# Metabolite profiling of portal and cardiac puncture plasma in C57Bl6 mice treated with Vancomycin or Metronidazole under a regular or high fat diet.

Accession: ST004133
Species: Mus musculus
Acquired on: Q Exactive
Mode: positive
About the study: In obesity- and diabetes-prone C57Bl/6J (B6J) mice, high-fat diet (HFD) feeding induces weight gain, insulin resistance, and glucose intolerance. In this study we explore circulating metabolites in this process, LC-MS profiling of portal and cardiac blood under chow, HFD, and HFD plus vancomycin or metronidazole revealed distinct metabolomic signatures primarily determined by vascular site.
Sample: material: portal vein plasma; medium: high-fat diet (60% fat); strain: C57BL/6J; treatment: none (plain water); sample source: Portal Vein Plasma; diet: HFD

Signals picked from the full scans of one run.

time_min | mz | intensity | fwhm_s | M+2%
5.48 | 202.052 | 2.0e5 | 1 | -
5.48 | 180.086 | 2.0e5 | 2 | -
5.48 | 132.076 | 1.8e5 | 1 | -
5.48 | 138.054 | 1.6e5 | 10 | -
5.49 | 112.050 | 1.9e5 | 4 | -
5.49 | 798.533 | 1.7e5 | 3 | -
5.49 | 774.536 | 1.2e6 | 3 | -
5.49 | 780.581 | 8.3e5 | 9 | -
5.49 | 86.282 | 1.9e5 | 3 | -
5.49 | 524.705 | 1.8e5 | 7 | -
5.50 | 151.096 | 8.2e5 | 73 | -
5.50 | 697.985 | 2.0e5 | 7 | -
5.50 | 772.520 | 2.0e5 | 2 | -
5.50 | 588.911 | 1.6e5 | 9 | -
5.51 | 762.535 | 2.2e5 | 3 | -
5.51 | 668.965 | 2.1e5 | 8 | -
5.51 | 290.083 | 1.8e5 | 5 | -
5.51 | 160.075 | 1.5e5 | 5 | -
5.51 | 140.106 | 2.4e5 | 14 | -
5.52 | 524.371 | 2.2e5 | 6 | -
5.52 | 83.168 | 1.4e5 | 2 | -
5.53 | 668.463 | 3.0e5 | 9 | -
5.53 | 788.514 | 1.9e5 | 5 | -
5.53 | 505.358 | 1.7e5 | 5 | -
5.53 | 790.531 | 2.2e6 | 3 | -
5.53 | 344.225 | 1.9e6 | 6 | 3
5.53 | 724.521 | 1.8e6 | 3 | -
5.53 | 549.413 | 2.9e5 | 4 | -
5.53 | 327.199 | 2.5e5 | 6 | -
5.54 | 136.061 | 2.0e5 | 4 | -
5.55 | 205.067 | 2.0e6 | 10 | 2
5.55 | 428.246 | 2.1e5 | 9 | -
5.55 | 387.355 | 2.1e5 | 3 | -
5.55 | 387.081 | 1.7e5 | 4 | -
5.55 | 85.392 | 1.6e5 | 1 | -
5.56 | 360.336 | 1.1e6 | 4 | 29
5.57 | 385.086 | 1.7e6 | 4 | -
5.57 | 782.598 | 9.6e5 | 5 | 16
5.57 | 505.024 | 1.9e5 | 6 | -
5.57 | 85.393 | 1.9e5 | 2 | -
5.57 | 388.391 | 4.0e5 | 3 | -
5.57 | 186.075 | 3.1e5 | 12 | -
5.57 | 639.442 | 2.7e5 | 7 | -
5.57 | 84.945 | 3.2e5 | 3 | -
5.57 | 84.943 | 2.1e5 | 3 | -
5.57 | 559.388 | 2.1e5 | 7 | -
5.57 | 719.998 | 1.6e5 | 8 | -
5.58 | 754.567 | 2.0e6 | 3 | 14
5.58 | 267.153 | 5.3e5 | 6 | -
5.59 | 750.536 | 1.7e6 | 4 | -
5.59 | 762.499 | 2.7e5 | 4 | -
5.59 | 786.497 | 1.7e5 | 4 | -
5.60 | 728.552 | 5.8e5 | 4 | -
5.60 | 738.500 | 2.2e5 | 4 | -
5.60 | 474.203 | 1.7e5 | 4 | -
5.61 | 332.307 | 3.1e5 | 6 | 30
5.61 | 342.370 | 2.3e5 | 3 | -
5.61 | 80.024 | 9.8e5 | 2 | -
5.61 | 726.537 | 5.1e5 | 3 | -
5.61 | 719.496 | 2.2e5 | 7 | -
5.61 | 639.944 | 1.9e5 | 8 | -
5.62 | 307.163 | 1.4e5 | 3 | -
5.62 | 700.521 | 4.4e5 | 3 | -
5.62 | 745.492 | 2.6e5 | 3 | 13
5.62 | 539.047 | 1.9e5 | 7 | -
5.63 | 74.096 | 2.1e6 | 1 | -
5.63 | 742.531 | 2.0e6 | 3 | -
5.63 | 144.981 | 5.4e5 | 5 | -
5.63 | 366.289 | 5.1e5 | 4 | -
5.63 | 276.068 | 3.3e5 | 4 | -
5.63 | 393.308 | 1.6e5 | 3 | -
5.64 | 758.598 | 5.0e5 | 4 | -
5.64 | 714.307 | 2.3e5 | 3 | 11
5.64 | 82.726 | 1.4e5 | 3 | -
5.64 | 368.286 | 1.6e5 | 4 | -
5.64 | 367.293 | 1.4e5 | 4 | -
5.65 | 185.127 | 4.4e5 | 4 | -
5.65 | 74.096 | 2.3e6 | 1 | -
5.65 | 173.091 | 4.1e5 | 5 | -
5.65 | 690.977 | 1.6e5 | 7 | -
5.65 | 581.329 | 1.5e5 | 4 | -
5.65 | 530.369 | 1.4e5 | 7 | -
5.66 | 730.568 | 1.5e6 | 3 | -
5.66 | 348.323 | 2.0e5 | 8 | -
5.66 | 714.501 | 1.5e5 | 4 | -
5.66 | 732.583 | 7.4e5 | 3 | 13
5.66 | 760.612 | 2.2e5 | 5 | 14
5.66 | 296.043 | 2.2e5 | 24 | -
5.66 | 610.421 | 2.0e5 | 6 | -
5.67 | 226.142 | 5.0e5 | 6 | -
5.67 | 428.186 | 2.9e5 | 5 | -
5.67 | 690.475 | 2.1e5 | 7 | -
5.67 | 677.241 | 2.4e5 | 3 | -
5.67 | 519.699 | 2.3e5 | 7 | -
5.68 | 270.313 | 4.3e5 | 3 | -
5.68 | 704.552 | 2.9e5 | 3 | -
5.68 | 571.425 | 2.4e5 | 3 | -
5.68 | 702.537 | 2.8e5 | 3 | -
5.71 | 340.355 | 1.5e6 | 5 | 2
5.71 | 496.204 | 2.3e5 | 4 | -
5.71 | 500.686 | 1.8e5 | 7 | -
5.72 | 262.178 | 3.3e5 | 7 | -
5.72 | 661.455 | 2.0e5 | 8 | -
5.72 | 231.082 | 1.8e5 | 11 | -
5.72 | 374.339 | 3.9e5 | 4 | -
5.72 | 254.158 | 2.9e5 | 12 | -
5.73 | 130.158 | 1.4e6 | 40 | -
5.73 | 554.055 | 1.7e5 | 7 | -
5.74 | 468.438 | 4.4e5 | 3 | 3
5.74 | 361.271 | 2.0e5 | 3 | -
5.74 | 553.722 | 1.8e5 | 8 | -
5.74 | 256.298 | 1.5e5 | 5 | -
5.74 | 157.060 | 7.2e5 | 4 | -
5.74 | 500.352 | 2.1e5 | 8 | -
5.75 | 102.127 | 4.0e5 | 35 | -
5.77 | 203.051 | 1.4e6 | 1 | -
5.77 | 364.118 | 4.3e5 | 2 | -
5.77 | 335.092 | 3.8e5 | 5 | -
5.77 | 280.088 | 2.1e5 | 5 | -
5.77 | 342.137 | 1.6e5 | 2 | -
5.77 | 202.068 | 1.5e5 | 1 | -
5.77 | 299.159 | 1.4e5 | 3 | -
5.78 | 130.158 | 2.4e6 | 3 | -
5.78 | 534.709 | 2.0e5 | 7 | -
5.78 | 314.339 | 1.6e5 | 4 | -
5.78 | 440.407 | 8.7e5 | 3 | -
5.79 | 346.308 | 1.5e6 | 4 | -
5.79 | 312.324 | 3.4e5 | 6 | -
5.80 | 112.050 | 3.8e5 | 5 | -
5.80 | 258.106 | 3.6e5 | 5 | -
5.80 | 155.081 | 2.1e5 | 5 | -
5.80 | 286.308 | 1.7e5 | 3 | -
5.80 | 516.191 | 9.4e5 | 4 | 3
5.80 | 173.091 | 9.2e5 | 5 | -
5.80 | 214.084 | 2.3e5 | 2 | -
5.80 | 615.174 | 1.4e5 | 3 | -
5.81 | 166.071 | 9.2e5 | 1 | -
5.81 | 534.374 | 2.4e5 | 7 | -
5.81 | 632.434 | 1.5e5 | 7 | -
5.82 | 228.267 | 1.1e6 | 4 | -
5.82 | 712.488 | 1.9e5 | 6 | -
5.82 | 364.118 | 1.6e5 | 2 | -
5.82 | 342.370 | 8.5e5 | 5 | -
5.82 | 340.391 | 5.9e5 | 3 | -
5.82 | 162.075 | 3.5e5 | 3 | -
5.82 | 342.137 | 3.0e5 | 1 | -
5.82 | 366.099 | 2.8e5 | 1 | -
5.82 | 208.117 | 2.8e5 | 1 | -
5.82 | 259.200 | 1.7e5 | 7 | -
5.82 | 202.052 | 1.5e5 | 1 | -
5.83 | 593.438 | 2.9e5 | 3 | -
5.83 | 372.240 | 2.4e5 | 3 | -
5.83 | 126.054 | 2.0e5 | 64 | -
5.84 | 388.251 | 1.4e6 | 5 | 4
5.84 | 358.225 | 2.5e5 | 3 | -
5.84 | 683.467 | 1.5e5 | 8 | -
5.84 | 166.071 | 2.1e6 | 3 | -
5.85 | 188.053 | 3.1e5 | 3 | -
5.85 | 214.084 | 2.4e5 | 3 | -
5.85 | 568.396 | 1.7e5 | 7 | -
5.86 | 258.277 | 5.2e5 | 3 | -
5.86 | 272.256 | 1.6e5 | 4 | -
5.86 | 376.354 | 1.4e5 | 4 | -
5.87 | 140.053 | 1.8e5 | 5 | -
5.87 | 337.209 | 1.5e5 | 3 | -
5.87 | 312.360 | 5.3e5 | 3 | -
5.87 | 242.282 | 2.6e5 | 3 | -
5.87 | 515.027 | 2.1e5 | 7 | -
5.88 | 244.077 | 7.7e5 | 6 | -
5.88 | 472.272 | 5.2e5 | 7 | 5
5.88 | 318.276 | 2.8e5 | 5 | -
5.88 | 300.287 | 2.4e5 | 3 | -
5.88 | 211.043 | 2.0e5 | 7 | -
5.88 | 200.236 | 9.6e5 | 4 | -
5.88 | 186.221 | 2.6e5 | 18 | -
5.88 | 328.318 | 2.1e5 | 3 | -
5.88 | 549.050 | 1.6e5 | 8 | -
5.89 | 169.075 | 6.2e5 | 3 | -
5.90 | 314.339 | 1.7e5 | 7 | -
5.90 | 430.386 | 2.5e5 | 3 | -
5.90 | 271.204 | 1.6e5 | 3 | -
5.91 | 348.323 | 5.6e5 | 5 | -
5.91 | 212.117 | 3.1e5 | 4 | -
5.91 | 203.051 | 2.0e6 | 1 | -
5.91 | 364.118 | 7.2e5 | 1 | -
5.91 | 226.142 | 6.3e5 | 6 | -
5.91 | 204.086 | 2.5e5 | 5 | -
5.91 | 342.137 | 2.5e5 | 1 | -
5.91 | 222.096 | 2.2e5 | 1 | -
5.91 | 180.086 | 2.2e5 | 1 | -
5.91 | 224.111 | 2.1e5 | 5 | -
5.91 | 549.384 | 1.9e5 | 9 | -
5.92 | 245.184 | 8.5e5 | 5 | -
5.92 | 246.093 | 2.9e5 | 4 | -
5.92 | 349.327 | 1.5e5 | 6 | -
5.92 | 560.323 | 1.4e5 | 5 | -
5.93 | 570.116 | 9.0e5 | 3 | 14
5.93 | 284.329 | 6.7e5 | 3 | -
5.94 | 323.194 | 2.1e5 | 3 | -
5.94 | 230.246 | 9.1e5 | 3 | -
5.94 | 495.680 | 1.6e5 | 9 | -
5.94 | 216.031 | 9.1e5 | 5 | 4
5.95 | 331.037 | 3.5e5 | 4 | 12
5.95 | 615.450 | 2.5e5 | 4 | -
5.95 | 529.703 | 2.1e5 | 5 | -
5.96 | 185.102 | 1.5e5 | 4 | -
5.96 | 402.355 | 1.9e5 | 3 | -
5.97 | 278.246 | 2.1e5 | 3 | -
5.97 | 231.169 | 1.7e6 | 5 | -
5.97 | 474.253 | 1.4e5 | 2 | -
5.98 | 339.204 | 5.3e5 | 3 | -
5.98 | 172.205 | 2.4e5 | 3 | -
5.98 | 144.981 | 1.8e6 | 23 | -
5.98 | 146.979 | 1.1e6 | 22 | -
5.98 | 530.037 | 1.4e5 | 6 | -
5.99 | 487.175 | 1.6e6 | 3 | 5
5.99 | 314.303 | 2.5e5 | 3 | -
5.99 | 218.047 | 1.1e6 | 4 | -
5.99 | 509.157 | 4.4e5 | 3 | -
5.99 | 124.086 | 4.1e5 | 17 | -
5.99 | 101.070 | 3.9e5 | 6 | -
6.00 | 320.292 | 1.5e5 | 5 | -
6.01 | 245.094 | 3.3e5 | 5 | -
6.02 | 131.162 | 2.1e6 | 1 | -
6.02 | 282.046 | 1.6e5 | 5 | -
6.02 | 563.724 | 1.6e5 | 6 | -
6.02 | 601.435 | 1.5e5 | 3 | -
6.03 | 218.156 | 2.8e5 | 6 | -
6.03 | 182.189 | 2.7e5 | 4 | -
6.03 | 510.355 | 2.0e5 | 6 | -
6.03 | 130.060 | 5.3e5 | 5 | -
6.03 | 364.118 | 2.4e5 | 1 | -
6.03 | 630.164 | 1.6e5 | 2 | -
6.04 | 353.220 | 1.8e6 | 3 | 3
6.04 | 186.221 | 4.9e5 | 3 | -
6.04 | 773.154 | 3.2e5 | 2 | 24
6.04 | 195.148 | 2.6e5 | 3 | -
6.04 | 463.813 | 2.6e5 | 3 | -
6.04 | 465.811 | 7.3e5 | 3 | -
6.04 | 467.809 | 7.3e5 | 3 | 42
6.04 | 202.215 | 5.9e5 | 3 | -
6.05 | 391.072 | 1.6e5 | 1 | -
6.05 | 409.063 | 9.4e5 | 3 | 9
6.06 | 306.240 | 2.0e5 | 3 | -
6.06 | 157.169 | 1.7e5 | 3 | -
6.06 | 81.017 | 1.2e6 | 3 | -
6.06 | 131.155 | 5.4e5 | 3 | -
6.06 | 425.037 | 4.2e5 | 3 | -
6.06 | 544.712 | 1.5e5 | 3 | -
6.06 | 302.212 | 1.7e6 | 3 | 5
6.06 | 597.747 | 1.9e5 | 4 | -
6.06 | 167.012 | 1.5e5 | 8 | -
6.06 | 651.452 | 1.4e5 | 2 | -
6.07 | 295.285 | 1.1e6 | 1 | 33
6.07 | 231.115 | 7.2e5 | 62 | -
6.07 | 163.132 | 6.6e5 | 71 | -
6.07 | 171.148 | 5.7e5 | 72 | -
6.07 | 198.184 | 5.3e5 | 72 | -
6.07 | 139.122 | 2.2e5 | 16 | -
6.07 | 319.220 | 1.5e5 | 5 | -
6.07 | 544.378 | 1.8e5 | 5 | -
6.07 | 149.022 | 1.4e5 | 55 | -
6.08 | 637.463 | 2.5e5 | 4 | -
6.08 | 81.017 | 1.2e6 | 2 | -
6.08 | 135.101 | 2.3e5 | 20 | -
6.08 | 140.070 | 1.4e5 | 3 | -
6.09 | 101.070 | 4.9e5 | 6 | -
6.09 | 391.281 | 2.2e5 | 61 | -
6.09 | 183.091 | 1.7e5 | 3 | -
6.10 | 202.052 | 5.6e5 | 3 | -
6.10 | 432.277 | 1.2e6 | 5 | -
6.10 | 300.197 | 1.5e6 | 3 | 5
6.10 | 250.078 | 1.4e6 | 5 | -
6.11 | 228.096 | 1.2e6 | 4 | -
6.11 | 430.227 | 7.2e5 | 3 | -
6.11 | 477.167 | 2.8e5 | 3 | -
6.11 | 628.323 | 2.6e5 | 4 | 10
6.11 | 199.062 | 2.0e5 | 6 | -
6.12 | 75.099 | 2.3e5 | 29 | -
6.12 | 81.017 | 1.1e6 | 5 | -
6.12 | 274.089 | 9.7e5 | 3 | 4
6.12 | 300.287 | 3.7e5 | 4 | -
6.12 | 254.210 | 3.2e5 | 3 | -
6.12 | 87.055 | 2.7e5 | 26 | -
6.12 | 143.153 | 1.7e5 | 40 | -
6.13 | 113.053 | 2.4e5 | 4 | -
6.13 | 118.086 | 1.9e5 | 5 | -
6.13 | 206.080 | 2.5e5 | 4 | -
6.13 | 258.107 | 1.4e5 | 4 | -
6.14 | 245.088 | 4.3e5 | 3 | -
6.14 | 517.302 | 2.4e5 | 5 | -
6.14 | 136.075 | 2.1e5 | 4 | -
6.14 | 102.127 | 7.8e5 | 24 | -
6.14 | 173.106 | 7.7e5 | 4 | -
6.14 | 521.254 | 1.6e5 | 4 | -
6.15 | 124.086 | 5.0e5 | 10 | -
6.15 | 173.077 | 4.1e5 | 6 | -
6.15 | 171.185 | 2.3e5 | 33 | -
6.15 | 516.298 | 8.6e5 | 6 | -
6.15 | 292.225 | 2.2e5 | 3 | -
6.16 | 525.031 | 1.6e5 | 5 | -
6.17 | 124.075 | 3.5e5 | 3 | -
6.17 | 221.044 | 2.7e5 | 4 | -
6.17 | 274.181 | 6.4e5 | 3 | -
6.17 | 86.059 | 6.3e5 | 4 | -
6.17 | 144.174 | 1.6e5 | 2 | -
6.17 | 132.047 | 1.6e5 | 3 | -
6.18 | 578.399 | 1.8e5 | 5 | -
6.18 | 127.072 | 1.8e5 | 3 | -
6.18 | 100.111 | 1.6e5 | 39 | -
6.18 | 365.102 | 6.7e5 | 3 | -
6.18 | 183.111 | 2.1e5 | 2 | -
6.18 | 145.169 | 2.0e5 | 24 | -
6.18 | 255.078 | 7.2e5 | 3 | -
6.18 | 286.152 | 3.5e5 | 2 | -
6.18 | 353.097 | 2.0e5 | 1 | -
6.19 | 232.062 | 1.2e6 | 3 | -
6.19 | 103.053 | 9.4e5 | 1 | -
6.19 | 354.135 | 6.2e5 | 2 | -
6.19 | 474.202 | 4.5e5 | 2 | -
6.19 | 156.056 | 3.0e5 | 1 | -
6.19 | 343.121 | 9.9e5 | 3 | -
6.19 | 369.381 | 7.5e5 | 2 | -
6.19 | 544.240 | 6.7e5 | 2 | -
6.19 | 77.037 | 6.0e5 | 1 | -
6.20 | 189.122 | 6.9e5 | 3 | -
6.20 | 171.075 | 4.5e5 | 2 | -
6.21 | 78.045 | 1.1e6 | 2 | -
6.22 | 118.064 | 2.1e6 | 3 | -
6.22 | 246.071 | 1.1e6 | 4 | -
6.22 | 131.060 | 4.3e5 | 4 | -
6.23 | 417.128 | 2.4e6 | 4 | -
6.23 | 144.080 | 1.1e6 | 2 | -
6.23 | 91.053 | 6.7e5 | 4 | -
6.23 | 107.048 | 4.9e5 | 2 | -
6.23 | 160.035 | 4.4e5 | 3 | -
6.24 | 640.380 | 1.6e6 | 2 | -
6.24 | 160.096 | 9.9e5 | 4 | -
6.24 | 120.056 | 5.8e5 | 3 | -
6.24 | 354.135 | 5.4e5 | 3 | -
6.25 | 160.094 | 1.3e6 | 3 | -
6.26 | 454.075 | 2.2e6 | 2 | -
6.26 | 706.096 | 1.0e6 | 2 | -
6.27 | 398.030 | 1.8e6 | 4 | -
6.27 | 127.021 | 2.0e6 | 3 | -
6.28 | 215.092 | 1.8e6 | 21 | -
6.28 | 216.084 | 7.2e5 | 22 | -
6.28 | 628.071 | 6.1e5 | 2 | -
6.28 | 83.060 | 5.6e5 | 18 | -
6.28 | 248.166 | 4.2e5 | 2 | -
6.28 | 376.048 | 2.5e6 | 2 | -
6.28 | 108.011 | 2.5e6 | 3 | -
6.28 | 626.075 | 2.1e6 | 2 | -
6.28 | 127.019 | 9.1e5 | 5 | -
6.28 | 273.016 | 7.9e5 | 3 | -
6.28 | 773.069 | 6.3e5 | 2 | -
6.28 | 333.124 | 5.0e5 | 3 | -
6.28 | 278.209 | 3.8e5 | 2 | -
6.29 | 523.045 | 1.1e6 | 3 | -
6.29 | 143.048 | 7.5e5 | 2 | -
6.29 | 252.033 | 5.5e5 | 1 | -
6.29 | 751.087 | 2.8e5 | 1 | -
6.29 | 466.326 | 2.3e5 | 2 | -
6.29 | 144.032 | 1.9e5 | 2 | -
6.29 | 253.039 | 4.1e5 | 2 | -
6.29 | 129.020 | 3.3e5 | 2 | -
6.29 | 391.281 | 2.9e5 | 2 | -
6.30 | 252.038 | 1.2e6 | 3 | -
6.30 | 319.108 | 4.3e5 | 3 | -
6.30 | 378.044 | 2.7e5 | 2 | -
6.30 | 254.127 | 2.3e5 | 2 | -
6.30 | 485.305 | 1.9e5 | 1 | -
6.30 | 128.070 | 1.8e5 | 18 | -
6.30 | 171.079 | 1.6e5 | 2 | -
6.30 | 420.012 | 1.5e5 | 2 | -
6.31 | 146.979 | 5.5e5 | 6 | -
6.31 | 87.055 | 2.1e5 | 5 | -
6.31 | 525.041 | 1.6e5 | 2 | -
6.31 | 175.086 | 1.5e5 | 1 | -
6.31 | 286.272 | 6.1e5 | 3 | -
6.31 | 198.184 | 4.9e5 | 20 | -
6.31 | 681.487 | 1.9e5 | 2 | -
6.31 | 197.091 | 1.8e5 | 2 | -
6.31 | 400.026 | 1.8e5 | 1 | -
6.31 | 189.029 | 2.1e5 | 2 | -
6.31 | 145.169 | 2.0e5 | 5 | -
6.31 | 123.091 | 1.8e5 | 5 | -
6.31 | 136.086 | 1.5e5 | 6 | -
6.32 | 503.293 | 7.3e5 | 3 | -
6.32 | 240.179 | 2.2e5 | 4 | -
6.32 | 139.122 | 2.6e5 | 18 | -
6.32 | 114.091 | 2.0e5 | 6 | -
6.32 | 130.060 | 1.8e5 | 11 | -
6.32 | 199.041 | 1.7e5 | 3 | -
6.32 | 196.153 | 1.7e5 | 5 | -
6.33 | 169.985 | 8.6e5 | 3 | -
6.33 | 151.096 | 5.9e5 | 17 | -
6.33 | 239.147 | 4.0e5 | 18 | -
6.33 | 257.093 | 3.1e5 | 3 | -
6.33 | 100.075 | 2.0e5 | 19 | -
